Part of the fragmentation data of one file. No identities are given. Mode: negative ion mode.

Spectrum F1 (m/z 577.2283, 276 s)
{"productMz": [215.1058, 195.1127, 173.1802, 60.9433],
 "relInt": [999, 939, 878, 846]}

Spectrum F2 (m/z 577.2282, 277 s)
{"productMz": [369.8249, 218.0523, 142.8190, 69.9611, 67.0199, 197.8365],
 "relInt": [999, 996, 892, 846, 832, 701]}

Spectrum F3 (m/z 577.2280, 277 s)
{"productMz": [215.1163, 304.2928, 127.0397, 489.7394, 119.9688, 477.8125, 78.0115],
 "relInt": [999, 152, 110, 95, 94, 93, 87]}

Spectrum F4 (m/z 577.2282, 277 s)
{"productMz": [411.7512, 130.0745, 103.8647, 332.1143, 101.8807],
 "relInt": [999, 903, 844, 822, 759]}

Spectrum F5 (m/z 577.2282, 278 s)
{"productMz": [221.3613, 295.2524, 186.8626, 53.4423, 192.4861, 75.0834, 57.3233],
 "relInt": [999, 772, 758, 739, 735, 690, 668]}

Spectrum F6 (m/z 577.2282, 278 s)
{"productMz": [215.1217, 262.8578, 93.2878, 143.5170, 139.6359, 87.4496, 197.3951, 79.3698, 68.8478, 54.4965],
 "relInt": [999, 122, 120, 112, 105, 104, 100, 98, 98, 91]}

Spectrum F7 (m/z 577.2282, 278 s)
{"productMz": [306.5243, 277.8062, 562.3766, 64.2893, 214.3981, 142.7003, 75.1652, 158.6951, 93.2562],
 "relInt": [999, 996, 996, 961, 960, 950, 942, 926, 884]}

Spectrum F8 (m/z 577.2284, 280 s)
{"productMz": [215.1168, 97.0279, 304.2959, 300.8951, 189.9176, 263.0896, 52.9265, 395.1944, 86.8895],
 "relInt": [999, 151, 123, 119, 108, 108, 102, 102, 97]}

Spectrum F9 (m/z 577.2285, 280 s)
{"productMz": [123.8493, 557.2783, 264.1934, 126.1196, 517.3491],
 "relInt": [999, 905, 899, 898, 886]}

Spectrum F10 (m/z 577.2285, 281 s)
{"productMz": [544.3911, 426.6118, 325.5881, 466.2524, 144.9079, 86.6013, 54.3534],
 "relInt": [999, 840, 803, 799, 743, 730, 632]}

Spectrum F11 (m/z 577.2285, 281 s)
{"productMz": [215.1172, 304.2672, 524.3569, 114.9354],
 "relInt": [999, 109, 104, 98]}

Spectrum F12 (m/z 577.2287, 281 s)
{"productMz": [278.7136, 53.0227, 57.0156, 326.3168],
 "relInt": [999, 997, 948, 935]}

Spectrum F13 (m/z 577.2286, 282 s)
{"productMz": [348.8238, 462.7403, 304.2721, 85.0805],
 "relInt": [999, 978, 918, 818]}

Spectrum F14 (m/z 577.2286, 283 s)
{"productMz": [221.3751, 283.8270, 305.8581, 81.9223, 71.2282, 69.2959, 72.2268, 78.7570, 50.3505],
 "relInt": [999, 729, 700, 658, 648, 636, 604, 595, 588]}

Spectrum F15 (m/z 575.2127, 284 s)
{"productMz": [215.1285, 215.1010, 486.7346, 529.1051, 365.8746, 155.9454, 190.8137],
 "relInt": [999, 628, 172, 155, 154, 151, 141]}

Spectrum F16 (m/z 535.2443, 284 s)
{"productMz": [142.0647, 98.8991, 508.0451, 162.0319, 426.1006, 529.6813, 252.2789],
 "relInt": [999, 965, 934, 861, 786, 782, 771]}

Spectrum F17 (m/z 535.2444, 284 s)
{"productMz": [142.0650, 489.2415, 365.9590, 285.1472, 77.9465],
 "relInt": [999, 927, 643, 560, 514]}

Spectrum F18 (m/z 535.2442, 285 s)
{"productMz": [221.3761, 260.5432, 57.2945, 245.8469, 220.2709, 172.6938, 58.2566],
 "relInt": [999, 887, 832, 802, 768, 767, 667]}

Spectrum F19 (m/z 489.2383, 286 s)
{"productMz": [116.0489, 305.2107, 384.0740, 212.2283, 272.7496, 79.0179, 170.0901],
 "relInt": [999, 633, 625, 579, 558, 518, 500]}

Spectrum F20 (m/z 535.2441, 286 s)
{"productMz": [304.2856, 226.7759, 207.0088, 116.0488, 239.1038],
 "relInt": [999, 675, 666, 665, 613]}

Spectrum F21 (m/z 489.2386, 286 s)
{"productMz": [157.7983, 222.0643, 162.0701, 243.0570, 56.0462],
 "relInt": [999, 974, 971, 943, 821]}

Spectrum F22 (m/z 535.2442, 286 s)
{"productMz": [88.9470, 398.2326, 116.0491, 189.0994, 69.9880],
 "relInt": [999, 920, 917, 879, 830]}

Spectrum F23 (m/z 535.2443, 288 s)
{"productMz": [184.6086, 131.4104, 65.1163, 220.9918, 54.6635, 61.6778, 136.9129, 66.4999, 55.4213],
 "relInt": [999, 854, 837, 837, 830, 806, 796, 718, 708]}

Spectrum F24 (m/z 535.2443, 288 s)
{"productMz": [243.7412, 224.0212, 229.7403, 50.0120],
 "relInt": [999, 879, 852, 676]}

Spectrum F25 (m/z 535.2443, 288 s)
{"productMz": [215.3153, 215.2863, 304.2816, 176.0634, 379.1581, 84.6627, 100.1533, 108.7094, 75.3665, 50.8720],
 "relInt": [999, 964, 369, 203, 189, 181, 179, 177, 174, 172]}

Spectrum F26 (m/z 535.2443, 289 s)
{"productMz": [263.1274, 464.8817, 498.9675, 94.9240],
 "relInt": [999, 979, 931, 844]}

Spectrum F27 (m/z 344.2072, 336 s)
{"productMz": [88.0390, 58.0285, 115.0020, 89.0425, 263.9046],
 "relInt": [999, 299, 185, 99, 95]}

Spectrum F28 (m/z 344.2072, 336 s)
{"productMz": [88.0390, 58.0285, 158.8915, 304.9073, 66.0285],
 "relInt": [999, 175, 131, 109, 100]}

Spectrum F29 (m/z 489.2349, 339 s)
{"productMz": [167.1445, 335.5803, 95.2084, 395.7349, 81.1325, 94.7827, 53.5174, 81.5076, 89.9500, 55.8360, 55.6648, 50.6356, 86.3906],
 "relInt": [999, 979, 954, 954, 911, 901, 897, 870, 818, 814, 794, 775, 774]}

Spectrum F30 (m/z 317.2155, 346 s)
{"productMz": [71.0124, 96.9918, 60.0520, 184.1699, 70.0283, 132.0367, 88.0468, 92.9186, 210.1857],
 "relInt": [999, 510, 353, 334, 282, 235, 171, 128, 51]}

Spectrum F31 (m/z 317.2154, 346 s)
{"productMz": [184.1696, 132.0368, 71.0125, 96.9917, 70.0284, 88.0467, 112.9837, 238.1806, 92.9186, 60.0521, 114.0184],
 "relInt": [999, 786, 500, 436, 174, 92, 87, 71, 65, 43, 42]}

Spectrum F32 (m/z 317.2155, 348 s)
{"productMz": [184.1696, 132.0368, 96.9919, 112.9841, 238.1816, 217.1797, 136.9086, 71.0127],
 "relInt": [999, 879, 339, 329, 256, 183, 152, 76]}

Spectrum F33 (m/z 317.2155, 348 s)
{"productMz": [184.1698, 132.0371, 112.9844, 96.9917, 71.0125, 238.1800, 92.9185, 136.9091, 70.0286, 88.9274, 260.0523, 137.0406],
 "relInt": [999, 654, 333, 256, 225, 97, 95, 70, 64, 56, 50, 45]}

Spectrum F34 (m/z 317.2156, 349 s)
{"productMz": [184.1698, 112.9842, 132.0371, 317.2113, 136.9088, 96.9916, 217.1759, 217.2013, 137.0958, 273.2217, 164.9275, 238.1813, 74.0812],
 "relInt": [999, 912, 838, 598, 472, 384, 327, 187, 183, 148, 146, 141, 107]}
